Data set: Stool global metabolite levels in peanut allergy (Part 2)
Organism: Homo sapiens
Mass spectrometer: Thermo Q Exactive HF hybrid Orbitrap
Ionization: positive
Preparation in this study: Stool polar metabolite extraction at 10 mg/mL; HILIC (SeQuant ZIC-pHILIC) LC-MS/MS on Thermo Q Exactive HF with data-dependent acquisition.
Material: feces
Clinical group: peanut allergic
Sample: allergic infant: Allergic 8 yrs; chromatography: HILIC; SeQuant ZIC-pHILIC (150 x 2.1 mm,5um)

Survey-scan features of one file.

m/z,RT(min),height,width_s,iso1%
277.1019,14.71,2.3e5,14,-
279.1555,14.75,6.8e5,25,10
233.1504,14.77,1.1e5,16,-
145.1023,14.81,4.6e5,6,-
233.1610,14.81,1.9e5,19,-
129.1108,14.83,1.6e5,17,-
130.0867,14.83,1.2e5,44,-
145.1015,14.90,5.4e5,13,-
145.1667,14.90,1.7e5,7,-
120.0660,14.90,1.6e5,34,-
214.0915,14.90,1.4e5,33,-
263.0862,14.90,1.2e5,10,-
74.0971,14.94,2.0e5,35,-
142.9389,14.96,4.1e5,20,-
148.0604,14.96,4.1e5,17,-
167.1182,14.96,2.3e5,15,-
137.1076,14.96,1.2e5,20,-
145.1651,15.00,5.9e5,10,-
120.0660,15.00,1.5e5,15,-
137.9833,15.02,1.1e5,16,-
145.1656,15.06,5.9e5,6,-
337.1725,15.06,4.4e5,11,10
145.1030,15.06,3.9e5,8,-
213.0987,15.06,2.3e5,33,-
180.0446,15.06,1.1e5,21,-
337.1705,15.08,7.1e5,6,6
145.1019,15.08,5.6e5,12,-
164.9208,15.08,2.2e5,9,-
121.0653,15.08,1.2e5,20,-
149.1074,15.08,1.2e5,38,-
351.1773,15.10,2.4e5,11,15
279.1569,15.10,1.3e5,19,-
351.1743,15.12,2.1e5,15,17
279.1536,15.12,1.3e5,17,-
147.1129,15.14,1.4e5,34,-
145.1646,15.16,4.1e5,9,-
128.0709,15.18,1.3e5,46,-
145.1656,15.23,3.1e5,10,-
145.1667,15.23,1.4e5,8,-
246.1809,15.25,3.6e5,23,11
237.1606,15.25,1.1e5,22,-
145.1024,15.29,2.6e5,13,-
246.1819,15.31,3.0e5,10,-
102.0919,15.31,1.5e5,28,-
221.0040,15.31,1.3e5,14,-
89.0715,15.34,1.3e5,24,-
74.0608,15.36,1.8e5,215,-
260.1955,15.38,2.3e5,22,12
221.0023,15.38,1.3e5,16,-
131.0909,15.42,3.4e5,9,-
260.1977,15.42,2.2e5,20,12
227.1396,15.42,1.9e5,28,15
142.9484,15.42,1.9e5,25,-
72.0815,15.44,5.8e5,10,-
227.1379,15.44,1.9e5,31,15
143.1182,15.44,1.4e5,26,-
255.1436,15.44,1.1e5,16,-
236.1833,15.46,5.9e5,33,-
89.1080,15.46,2.5e5,115,-
175.1446,15.46,1.8e5,13,-
252.1715,15.51,1.9e5,22,20
252.1692,15.53,2.0e5,23,19
131.0927,15.53,1.9e5,6,-
164.9305,15.53,1.1e5,25,-
131.1437,15.55,3.9e5,8,-
137.5974,15.55,2.5e5,18,-
163.1333,15.55,2.0e5,11,-
131.1717,15.55,1.5e5,9,-
213.0992,15.55,1.3e5,15,-
168.9463,15.55,1.3e5,5,-
131.0644,15.57,1.6e5,8,-
131.1726,15.57,1.6e5,10,-
157.0975,15.59,1.7e5,6,-
168.9464,15.59,1.4e5,14,-
168.0298,15.59,1.2e5,9,-
146.0814,15.61,1.1e5,38,-
131.1027,15.63,2.6e5,18,-
114.0696,15.66,2.3e5,14,-
171.1493,15.66,1.5e5,14,-
116.0712,15.66,1.5e5,14,-
164.9304,15.66,1.1e5,19,-
131.0641,15.68,2.8e5,23,-
157.0976,15.68,2.1e5,7,-
123.0920,15.68,1.7e5,14,-
143.1183,15.68,1.4e5,14,-
163.1332,15.70,2.2e5,13,-
169.0975,15.70,1.5e5,13,-
131.4478,15.70,1.3e5,21,-
130.7619,15.72,3.9e5,14,28
153.1002,15.72,3.4e5,18,-
131.4759,15.72,3.1e5,11,-
75.1005,15.72,2.9e5,23,-
146.9807,15.72,2.1e5,21,-
197.1277,15.72,1.7e5,19,-
130.7897,15.72,1.4e5,15,-
131.4749,15.74,1.8e5,24,-
183.1129,15.74,1.1e5,6,-
104.1265,15.76,3.0e5,16,-
131.1722,15.76,2.7e5,12,-
130.7631,15.76,2.0e5,11,-
157.0976,15.76,1.9e5,6,-
261.2272,15.76,1.5e5,11,-
197.1292,15.76,1.4e5,29,-
105.0428,15.76,1.4e5,41,-
125.0381,15.78,1.1e5,5,-
153.1026,15.80,2.9e5,27,-
131.1338,15.82,2.4e5,23,-
86.0970,15.82,1.5e5,19,-
130.0868,15.84,1.4e5,15,-
131.1011,15.88,2.2e5,5,-
171.1496,15.88,1.6e5,20,-
168.0295,15.90,1.5e5,27,-
168.9465,15.90,1.1e5,19,-
163.1332,15.93,2.2e5,19,-
137.9840,15.95,1.4e5,40,-
104.1270,15.97,1.3e5,15,-
114.1140,15.97,1.2e5,13,-
137.6102,15.99,4.0e5,18,-
309.1640,15.99,2.2e5,71,15
128.0711,15.99,1.1e5,45,-
147.1131,16.01,7.3e5,38,6
122.0068,16.01,1.4e5,22,-
217.1557,16.01,1.3e5,15,-
90.0556,16.06,7.0e5,15,-
354.2833,16.06,2.0e5,7,13
159.1496,16.06,1.9e5,15,-
122.0713,16.06,1.3e5,14,-
131.1461,16.10,2.4e5,5,-
171.1497,16.10,1.8e5,22,-
161.1289,16.10,1.2e5,25,-
136.0971,16.12,6.8e5,31,-
309.1667,16.12,2.3e5,49,14
137.9843,16.12,1.6e5,60,-
97.9921,16.14,1.8e5,14,-
273.1542,16.14,1.2e5,31,14
168.0297,16.16,1.2e5,64,-
131.1055,16.18,3.2e5,19,-
131.1460,16.18,1.2e5,8,-
253.1548,16.22,6.4e5,19,-
146.9808,16.22,2.1e5,27,-
144.0483,16.22,1.1e5,37,-
166.1079,16.22,1.1e5,31,-
219.1706,16.25,7.6e5,14,4
227.1394,16.25,1.9e5,24,-
153.1026,16.25,1.3e5,9,12
189.1605,16.25,1.2e5,14,-
183.1133,16.27,3.4e5,36,-
273.1568,16.27,1.2e5,28,-
310.1857,16.27,1.1e5,18,-
90.0556,16.29,3.3e5,10,-
86.0971,16.29,1.7e5,43,-
268.1643,16.31,1.4e5,21,-
146.9808,16.39,2.2e5,9,-
122.0719,16.41,4.3e5,22,-
145.1339,16.41,3.9e5,37,-
234.0777,16.41,3.8e5,40,6
266.1161,16.41,2.0e5,35,-
268.1667,16.41,1.3e5,27,20
253.1549,16.48,2.2e5,18,-
86.0971,16.48,2.0e5,13,-
227.1391,16.48,1.5e5,17,-
120.1024,16.48,1.5e5,22,-
272.1704,16.48,1.2e5,18,13
123.0921,16.50,3.4e5,27,-
272.1726,16.50,1.4e5,18,-
122.0719,16.57,2.5e5,14,-
164.9304,16.57,1.7e5,73,-
104.0712,16.59,7.0e5,69,3
142.9485,16.59,2.1e5,116,-
169.0976,16.59,1.8e5,37,-
135.0922,16.59,1.1e5,32,-
253.1556,16.68,1.3e5,16,-
213.0989,16.74,1.8e5,54,-
137.9843,16.74,1.3e5,21,-
117.1027,16.85,7.2e5,23,2
147.1131,16.85,6.8e5,20,-
213.0989,16.92,1.2e5,13,-
182.1027,16.99,7.6e5,30,-
146.9807,16.99,2.7e5,49,-
100.0763,16.99,2.0e5,18,-
215.6551,17.01,6.8e5,14,2
153.1026,17.01,2.1e5,24,-
168.9464,17.05,2.2e5,73,-
164.1285,17.07,5.4e5,21,4
268.1658,17.07,2.1e5,16,-
86.0971,17.14,1.5e5,5,-
169.0975,17.18,1.9e5,61,-
137.9843,17.18,1.2e5,15,-
102.0919,17.20,4.8e5,28,-
144.6181,17.20,3.6e5,18,-
265.1126,17.23,2.2e5,14,-
180.0448,17.23,1.2e5,20,-
180.1023,17.25,1.4e5,58,9
243.1331,17.32,2.0e5,31,13
328.1850,17.32,1.8e5,35,13
243.1345,17.34,2.5e5,17,10
177.1238,17.34,2.0e5,17,-
328.1880,17.34,1.5e5,33,16
76.0764,17.36,3.5e5,22,-
70.0660,17.36,1.7e5,6,-
